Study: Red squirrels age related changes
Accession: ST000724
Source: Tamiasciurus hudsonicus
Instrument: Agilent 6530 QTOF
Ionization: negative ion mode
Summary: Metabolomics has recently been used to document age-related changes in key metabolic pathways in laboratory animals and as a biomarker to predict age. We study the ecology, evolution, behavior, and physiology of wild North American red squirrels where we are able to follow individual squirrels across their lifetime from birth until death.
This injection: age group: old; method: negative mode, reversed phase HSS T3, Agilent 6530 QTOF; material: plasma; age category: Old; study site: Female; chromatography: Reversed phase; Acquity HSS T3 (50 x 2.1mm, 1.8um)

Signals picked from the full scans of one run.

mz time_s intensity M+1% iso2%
612.262 1337 6.1e3 47 -
511.296 1337 2.8e3 - -
129.936 1337 2.3e3 - -
792.576 1337 2.0e3 - -
271.227 1339 7.7e3 22 -
255.232 1339 1.7e3 - -
397.266 1339 1.7e3 - -
428.130 1339 1.6e3 - -
953.575 1339 1.3e3 - -
271.228 1339 8.1e3 21 -
701.337 1339 6.1e3 47 56
683.371 1339 3.0e3 - -
651.459 1339 2.6e3 42 -
336.255 1339 1.4e3 - -
507.341 1339 1.3e3 - -
621.397 1340 7.5e3 38 -
931.541 1340 5.4e3 55 51
822.583 1340 4.2e3 - -
349.238 1340 2.2e3 - -
345.209 1340 1.9e3 - -
520.264 1340 1.7e3 - -
472.157 1340 1.7e3 - -
717.494 1340 1.3e3 - -
575.409 1340 1.3e3 54 -
295.227 1340 4.5e3 20 -
770.533 1340 4.3e3 50 23
820.550 1340 4.0e3 64 -
973.624 1340 3.7e3 55 -
863.549 1340 2.7e3 46 -
557.320 1340 2.5e3 - -
806.500 1340 2.0e3 56 -
566.555 1340 1.5e3 - -
357.162 1340 1.4e3 - -
395.189 1340 1.3e3 - -
844.550 1341 6.9e3 59 17
343.190 1341 5.2e3 - -
997.624 1341 3.4e3 - -
907.542 1341 1.8e3 - -
546.287 1341 1.5e3 - -
437.321 1341 1.5e3 - -
909.549 1341 1.3e3 - -
676.301 1341 4.8e3 - -
455.334 1341 4.8e3 30 -
365.269 1341 3.8e3 28 -
746.533 1341 3.3e3 51 -
573.392 1341 2.0e3 - -
607.461 1341 1.5e3 - -
423.311 1342 7.9e3 27 -
351.127 1342 3.5e3 - -
583.473 1342 3.4e3 46 -
399.132 1342 3.3e3 24 37
648.305 1342 2.9e3 47 47
726.326 1342 2.7e3 - -
662.280 1342 2.7e3 48 -
263.201 1342 2.1e3 - -
525.388 1342 1.9e3 - -
630.358 1342 1.8e3 - -
497.346 1342 1.5e3 - -
352.130 1342 1.4e3 - -
445.289 1342 1.2e3 - -
597.490 1342 3.9e3 42 -
380.131 1342 3.8e3 - -
460.285 1342 2.9e3 - -
670.390 1342 2.9e3 - -
605.332 1342 2.4e3 - -
424.156 1342 2.1e3 - -
370.102 1342 2.0e3 - -
857.520 1342 1.6e3 - -
323.258 1342 1.6e3 - -
398.324 1342 1.4e3 - -
578.347 1343 5.0e3 - -
604.320 1343 4.5e3 - -
388.296 1343 1.8e3 - -
180.972 1343 1.2e3 - -
174.956 1343 3.5e3 - -
325.275 1343 3.3e3 - -
407.280 1343 2.6e3 - -
682.334 1343 2.4e3 - -
606.320 1343 2.2e3 - -
313.169 1343 1.9e3 - -
565.338 1343 1.9e3 - -
163.897 1343 1.9e3 - -
550.354 1344 3.6e3 - -
321.243 1344 3.6e3 31 -
389.271 1344 3.1e3 - -
439.323 1344 2.0e3 - -
441.318 1344 1.5e3 - -
341.270 1344 1.3e3 - -
465.323 1344 3.8e3 - -
305.179 1344 2.7e3 - -
437.325 1344 1.8e3 - -
134.864 1344 1.7e3 - -
764.290 1344 1.4e3 45 -
192.929 1344 1.2e3 - -
702.321 1345 6.3e3 36 -
624.307 1345 5.7e3 31 49
638.278 1345 5.6e3 43 -
173.927 1345 2.9e3 - -
505.349 1345 2.5e3 - -
427.314 1345 1.5e3 - -
